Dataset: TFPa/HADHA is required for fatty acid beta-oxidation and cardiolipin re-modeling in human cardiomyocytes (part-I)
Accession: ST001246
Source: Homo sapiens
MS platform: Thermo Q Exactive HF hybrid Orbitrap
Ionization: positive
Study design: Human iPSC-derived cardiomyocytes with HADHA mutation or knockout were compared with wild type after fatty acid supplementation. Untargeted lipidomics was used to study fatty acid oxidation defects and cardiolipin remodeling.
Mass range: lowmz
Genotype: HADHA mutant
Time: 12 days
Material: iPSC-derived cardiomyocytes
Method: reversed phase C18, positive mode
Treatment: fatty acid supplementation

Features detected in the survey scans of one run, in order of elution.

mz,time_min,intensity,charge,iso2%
692.5223,4.43,2.6e6,1,12
856.5843,4.43,2.2e6,1,-
714.5025,4.43,2.7e5,-,-
788.5444,4.43,2.6e5,-,-
866.5909,4.43,2.2e5,-,-
752.5199,4.43,3.1e6,1,-
703.5745,4.43,1.5e6,-,-
760.5122,4.43,1.3e6,1,-
531.4073,4.43,4.7e5,-,-
135.0837,4.43,4.6e5,-,-
712.4922,4.43,4.4e5,1,-
715.5745,4.43,2.5e5,1,-
782.4932,4.43,2.5e5,-,-
740.5587,4.43,2.4e5,-,-
138.0913,4.43,2.1e5,-,-
214.0739,4.44,4.3e5,-,-
160.0227,4.44,4.3e5,-,-
741.5521,4.45,1.9e6,1,-
195.1573,4.45,3.1e5,-,-
836.5420,4.46,2.7e5,-,-
664.5276,4.46,2.0e6,1,8
803.5390,4.46,1.8e6,-,-
784.5845,4.46,4.3e5,-,-
698.4987,4.46,3.5e5,1,-
651.5346,4.46,3.3e5,-,-
791.0365,4.46,2.6e5,2,-
201.6446,4.47,4.0e5,-,-
201.8894,4.47,3.4e5,-,-
836.4950,4.47,2.9e5,1,-
844.5239,4.47,2.4e5,-,-
794.5072,4.47,2.2e5,-,-
201.6385,4.48,6.1e5,2,-
132.1382,4.48,4.6e5,-,-
712.5282,4.48,3.1e5,1,-
886.5082,4.48,2.7e5,1,-
804.0432,4.48,2.2e5,-,-
226.2165,4.48,2.1e5,-,-
779.5393,4.49,1.8e6,-,-
189.1349,4.49,5.5e5,-,-
739.5098,4.49,4.6e5,-,-
189.1403,4.49,3.6e5,-,-
189.3857,4.49,2.5e5,-,-
363.2890,4.49,4.7e5,-,-
233.1120,4.49,3.2e5,-,-
301.1408,4.51,3.0e6,1,-
150.0266,4.51,1.9e6,-,-
738.5066,4.51,1.0e6,-,-
900.6024,4.51,3.0e5,1,-
799.5495,4.51,2.4e5,-,-
430.3762,4.51,2.4e5,-,-
846.5221,4.51,2.3e5,-,-
854.5653,4.51,2.2e5,-,-
832.5846,4.52,2.2e6,1,-
1046.6594,4.52,1.7e6,1,23
842.5902,4.52,1.1e6,1,18
413.2660,4.52,7.8e5,1,-
389.3047,4.52,5.3e5,1,-
385.3462,4.52,5.2e5,1,-
313.2734,4.52,5.1e5,1,-
738.5432,4.52,4.9e5,1,-
816.5752,4.52,4.6e5,-,-
847.5459,4.52,4.4e5,1,-
825.5631,4.52,4.3e5,1,-
764.5452,4.52,4.0e5,1,-
766.5608,4.52,3.8e5,-,-
788.5229,4.52,3.7e5,1,-
166.0975,4.52,3.5e5,-,-
350.2542,4.52,2.7e5,-,-
749.5317,4.52,2.7e5,-,-
821.5294,4.52,2.4e5,-,-
771.5151,4.52,2.3e5,-,-
490.4252,4.52,2.3e5,-,-
1024.6771,4.52,1.4e6,1,21
135.0837,4.53,4.2e5,-,-
352.2482,4.53,4.2e5,-,-
690.5432,4.53,3.4e5,1,-
159.0110,4.54,7.5e5,-,-
132.1383,4.54,4.4e5,-,-
890.5752,4.54,2.7e5,-,-
613.5184,4.54,2.7e5,1,-
445.3673,4.54,2.3e5,-,-
691.5760,4.54,2.1e5,-,-
283.2743,4.54,2.1e5,-,-
745.5866,4.55,3.1e5,1,-
242.1206,4.55,2.6e5,-,-
214.1010,4.55,7.4e5,-,-
790.5309,4.55,6.3e5,1,-
850.2517,4.55,6.1e5,1,60
887.5646,4.55,4.9e5,1,-
909.5469,4.55,4.8e5,1,-
469.3656,4.55,2.9e5,-,-
728.6037,4.55,2.7e5,-,-
1181.7515,4.56,1.4e6,1,30
904.5911,4.56,1.3e6,1,24
627.5350,4.56,1.1e6,1,12
281.1649,4.56,5.7e5,-,-
195.6445,4.56,3.8e5,2,-
195.6386,4.57,6.3e5,-,-
787.5303,4.57,4.3e5,-,-
740.5191,4.57,2.9e5,-,-
195.8896,4.57,2.9e5,-,-
714.5062,4.57,2.2e5,-,-
810.5991,4.57,2.2e5,-,-
764.5586,4.57,2.0e6,1,-
797.5291,4.57,1.2e6,1,17
714.5430,4.57,6.7e5,-,-
765.6113,4.57,2.5e5,-,-
788.6286,4.57,2.5e5,-,-
777.6110,4.57,2.3e5,-,-
819.5128,4.57,2.2e5,-,-
752.5203,4.58,2.3e6,1,-
775.5466,4.59,2.7e6,1,11
856.5833,4.59,1.2e6,1,-
786.5289,4.59,8.3e5,-,-
740.5608,4.59,6.7e5,-,-
871.5720,4.59,4.0e5,-,-
611.5408,4.59,3.7e5,-,-
182.6310,4.60,1.1e6,-,-
182.6362,4.60,7.1e5,-,-
182.8821,4.60,5.4e5,-,-
182.8867,4.60,3.3e5,-,-
766.5293,4.60,2.6e5,-,-
834.5886,4.60,1.1e6,-,-
216.0953,4.61,6.8e5,-,-
703.9134,4.62,6.6e5,-,-
176.1460,4.63,3.3e6,-,-
124.9998,4.63,1.7e6,-,-
681.3197,4.63,1.2e6,-,-
726.9396,4.63,1.2e6,-,-
176.3917,4.63,1.1e6,-,-
708.7306,4.63,8.8e5,-,-
176.3965,4.63,7.8e5,-,-
736.5820,4.63,6.4e5,-,-
682.2842,4.63,5.6e5,-,-
726.9237,4.63,7.2e5,-,-
878.5769,4.64,1.2e6,1,-
343.2860,4.64,5.2e5,-,-
601.5188,4.66,1.2e6,-,-
1076.8410,4.66,5.9e5,2,-
836.5389,4.66,2.2e5,-,-
721.5865,4.66,1.4e6,1,-
767.5764,4.66,7.0e5,-,-
209.0807,4.66,3.6e5,-,-
551.5031,4.67,8.7e5,1,-
230.1399,4.67,3.2e5,-,-
164.1362,4.67,3.0e5,-,-
778.5358,4.68,2.6e6,1,-
189.1348,4.68,1.2e6,-,-
804.5512,4.68,1.1e6,1,-
189.1402,4.68,6.8e5,-,-
862.6224,4.68,6.6e5,1,-
189.3859,4.68,4.8e5,-,-
928.5898,4.68,4.8e5,-,-
753.5632,4.68,4.5e5,-,-
651.5354,4.68,3.3e5,-,-
191.0701,4.68,3.1e5,-,-
714.5417,4.68,3.0e5,-,-
828.5549,4.68,1.0e6,1,-
189.3909,4.68,2.9e5,-,-
201.6390,4.68,2.6e5,-,-
130.1612,4.69,2.6e5,-,-
719.5405,4.70,5.0e5,-,-
729.0215,4.70,4.3e5,-,-
214.0741,4.70,3.4e5,-,-
913.5796,4.70,1.1e6,1,-
717.5288,4.70,9.2e5,2,-
281.1649,4.70,5.9e5,-,-
744.4936,4.70,3.8e5,-,-
166.0975,4.70,3.6e5,-,-
653.5499,4.71,2.9e6,-,-
380.2794,4.71,8.0e5,-,-
206.0893,4.71,6.7e5,-,-
366.2635,4.72,1.6e6,1,-
818.5909,4.72,5.0e5,-,-
706.1923,4.72,4.7e5,-,-
324.2167,4.73,2.6e6,1,-
718.5378,4.73,1.6e6,-,-
794.5662,4.73,1.4e6,1,-
730.0449,4.73,7.9e5,-,-
436.3417,4.73,6.6e5,-,-
177.1372,4.73,4.7e5,-,-
731.0986,4.73,2.8e5,-,-
228.1048,4.73,2.1e5,-,-
176.8868,4.73,2.1e6,-,-
740.5582,4.73,1.8e6,1,-
935.5608,4.73,1.3e6,1,-
304.2133,4.73,7.8e5,-,-
182.6451,4.73,6.9e5,-,-
762.6006,4.73,6.1e5,-,-
194.1419,4.73,2.4e5,-,-
188.0547,4.73,2.2e5,-,-
393.2899,4.73,2.1e5,-,-
764.5218,4.74,3.2e6,1,15
770.5690,4.74,2.4e6,-,-
740.5216,4.74,2.1e6,1,-
738.5483,4.74,2.0e6,1,-
182.3942,4.74,1.4e6,-,-
654.5532,4.74,1.4e6,-,-
698.5569,4.74,1.2e6,-,-
678.5431,4.74,9.6e5,1,-
182.3993,4.74,8.8e5,-,-
236.1674,4.74,8.3e5,-,-
182.6498,4.74,4.1e5,-,-
192.1382,4.74,2.9e5,-,-
786.5268,4.75,1.4e6,-,-
216.0952,4.75,8.6e5,-,-
772.5268,4.75,7.1e5,-,-
445.3679,4.75,2.9e5,-,-
187.0573,4.75,2.9e5,-,-
736.5114,4.75,3.0e6,1,-
688.4904,4.75,2.5e6,1,-
790.5372,4.75,2.1e6,1,-
714.5067,4.75,1.5e6,1,-
820.5867,4.75,6.0e5,-,-
747.6010,4.75,4.9e5,-,-
365.3050,4.75,4.5e5,-,-
150.0266,4.76,1.8e6,-,-
156.1131,4.76,1.2e6,-,-
214.0775,4.76,1.0e6,-,-
200.0736,4.76,4.9e5,-,-
208.1428,4.76,3.4e5,-,-
736.5662,4.77,2.7e6,-,-
301.1408,4.77,1.5e6,-,-
771.5721,4.77,1.4e6,-,-
752.5602,4.77,1.4e6,1,-
742.5731,4.77,8.6e5,-,-
300.1443,4.77,4.9e5,-,-
1178.8907,4.77,4.3e5,-,-
732.6145,4.77,3.3e6,1,-
733.6336,4.77,2.1e6,-,-
732.6529,4.77,1.8e6,1,-
728.5609,4.77,1.4e6,-,-
755.5402,4.78,1.6e6,-,-
738.0276,4.78,8.5e5,-,-
478.3892,4.78,7.7e5,-,-
195.1573,4.78,2.3e5,-,-
768.5807,4.79,5.4e5,-,-
884.6169,4.79,5.2e5,-,-
750.5643,4.80,2.5e6,1,-
863.5634,4.80,2.4e6,1,-
183.3909,4.80,2.2e6,-,-
429.3724,4.80,2.0e6,1,-
226.1435,4.80,1.3e6,-,-
156.8807,4.80,1.2e6,-,-
183.6366,4.80,8.7e5,-,-
226.1500,4.80,7.0e5,-,-
226.3946,4.80,6.8e5,-,-
183.6412,4.80,5.0e5,-,-
202.3938,4.80,2.8e5,-,-
717.5881,4.81,6.3e5,-,-
226.4004,4.81,3.8e5,-,-
304.2086,4.81,1.7e6,-,-
196.1457,4.83,1.4e6,-,-
176.3947,4.83,3.0e5,-,-
930.6055,4.83,2.5e6,-,-
756.5114,4.83,1.8e6,-,-
809.9964,4.83,1.5e6,-,-
757.4633,4.83,7.5e5,-,-
196.3913,4.83,3.6e5,-,-
913.5767,4.84,6.3e5,-,-
304.2141,4.85,1.5e6,-,-
124.9998,4.85,1.3e6,-,-
782.9644,4.85,1.1e6,-,-
714.5057,4.85,2.0e6,1,-
653.5504,4.85,1.3e6,-,-
215.0875,4.85,5.4e5,-,-
740.5587,4.86,1.2e6,-,-
714.5429,4.87,1.8e6,1,-
754.5364,4.88,1.6e6,-,-
682.5624,4.88,1.1e6,-,-
830.5660,4.89,1.7e6,1,-
864.5686,4.89,1.1e6,-,-
202.3992,4.90,2.2e6,-,-
764.3453,4.91,1.4e6,-,-
752.8608,4.92,1.4e6,-,-
790.5749,4.93,2.3e6,1,-
784.7619,4.93,1.7e6,-,-
190.1403,4.93,1.7e6,-,-
733.6656,4.93,1.5e6,-,-
769.5605,4.93,1.0e6,-,-
733.6932,4.95,5.1e5,-,-
536.5035,4.97,7.4e5,-,-
710.5123,4.97,5.3e5,-,-
536.1645,4.97,2.5e5,-,-
159.0110,4.98,6.4e5,-,-
749.6166,4.98,5.8e5,-,-
770.5687,4.99,1.9e6,1,-
754.5357,4.99,1.0e6,1,-
775.5480,4.99,9.7e5,-,-
884.6161,4.99,5.3e5,-,-
196.3991,5.00,3.3e6,-,-
735.5629,5.00,2.4e6,-,-
603.5338,5.00,2.2e6,-,-
816.5899,5.00,2.1e6,1,-
742.5737,5.00,2.0e6,1,-
183.1351,5.00,1.3e6,-,-
185.1271,5.00,1.0e6,-,-
778.5578,5.00,9.2e5,-,-
183.1400,5.00,8.2e5,-,-
842.6276,5.00,7.3e5,-,-
858.5991,5.00,7.1e5,1,-
217.0887,5.00,7.1e5,-,-
704.5776,5.00,7.0e5,-,-
778.5956,5.00,6.3e5,-,-
790.6426,5.00,5.8e5,-,-
185.1320,5.00,5.8e5,-,-
183.3862,5.00,3.8e5,-,-
208.6468,5.00,3.7e5,-,-
180.1354,5.00,3.7e5,-,-
185.3785,5.00,2.8e5,-,-
367.2670,5.00,2.5e5,-,-
232.1194,5.01,8.4e5,-,-
214.0776,5.01,8.3e5,-,-
132.1382,5.02,5.2e5,-,-
774.5425,5.02,1.2e6,-,-
756.5489,5.02,4.2e5,-,-
856.5814,5.02,2.4e5,-,-
139.1230,5.02,2.2e5,-,-
690.5069,5.03,3.3e6,1,-
889.5797,5.03,2.6e6,1,-
731.6059,5.03,1.2e6,-,-
736.5271,5.03,8.7e5,1,-
747.6039,5.04,9.4e5,-,-
478.3890,5.04,5.7e5,-,-
228.1048,5.04,2.4e5,-,-
159.0303,5.04,4.3e5,-,-
233.1121,5.04,3.2e5,-,-
341.3052,5.05,4.2e5,-,-
300.1444,5.05,3.3e5,-,-
191.6316,5.06,1.6e6,-,-
625.5177,5.06,6.3e5,1,-
171.1491,5.06,6.2e5,-,-
930.6070,5.06,5.9e5,-,-
672.4953,5.06,2.3e5,-,-
198.1773,5.06,2.1e5,-,-
191.6366,5.06,1.9e6,2,-
339.2894,5.07,2.6e5,-,-
191.8869,5.08,9.9e5,-,-
191.8820,5.08,8.1e5,-,-
186.6392,5.08,5.7e5,-,-
186.6436,5.08,2.9e5,-,-
191.6453,5.08,2.9e6,2,-
191.8906,5.08,2.4e6,-,-
191.8962,5.08,1.5e6,-,-
192.1419,5.08,5.7e5,-,-
741.2988,5.08,5.1e5,-,-
196.6495,5.08,2.9e5,-,-
304.2116,5.10,8.8e5,-,-
784.4995,5.10,2.6e6,-,-
718.5293,5.10,1.8e6,-,-
873.5845,5.12,5.5e5,-,-
864.5753,5.12,5.0e5,-,-
300.1446,5.12,4.8e5,-,-
445.3673,5.12,2.4e6,1,-
698.5118,5.12,1.2e6,1,-
380.2795,5.12,9.1e5,-,-
841.5717,5.12,7.2e5,-,-
772.5491,5.12,6.7e5,1,-
165.0910,5.13,1.8e6,-,-
366.2638,5.13,1.5e6,1,-
655.5659,5.13,9.0e5,-,-
206.0893,5.13,6.3e5,-,-
124.0870,5.13,5.2e5,-,-
800.5792,5.13,2.4e5,-,-
198.1438,5.14,2.1e6,-,-
1052.7098,5.14,2.0e6,1,-
198.1497,5.14,1.3e6,-,-
517.4852,5.14,1.1e6,-,-
836.5407,5.14,9.1e5,1,-
198.4003,5.14,7.2e5,-,-
704.5782,5.14,4.7e5,-,-
531.5008,5.14,3.5e5,-,-
203.6365,5.14,3.5e5,-,-
230.1401,5.14,2.5e5,-,-
166.0974,5.14,2.1e5,-,-
214.0775,5.14,1.2e6,-,-
198.3946,5.14,9.6e5,-,-
837.6103,5.14,6.5e5,-,-
219.0474,5.14,5.5e5,-,-
736.5838,5.14,5.4e5,-,-
212.0740,5.14,2.3e5,-,-
185.6317,5.14,2.2e5,-,-
195.1572,5.14,2.2e5,-,-
832.5820,5.15,1.9e6,-,-
156.1131,5.15,7.8e5,-,-
764.5206,5.15,5.1e5,1,-
719.6082,5.15,3.8e5,-,-
436.3421,5.15,3.6e5,-,-
131.1623,5.16,1.9e6,-,-
216.0947,5.16,6.6e5,-,-
324.2168,5.17,1.1e6,-,-
236.0738,5.17,6.7e5,-,-
180.1594,5.17,4.6e5,-,-
187.0615,5.17,4.1e5,-,-
777.5483,5.17,5.1e5,-,-
281.1649,5.17,4.7e5,-,-
129.1021,5.17,4.6e5,-,-
192.6461,5.17,2.1e5,-,-
833.5852,5.18,8.8e5,-,-
125.1073,5.18,3.5e5,-,-
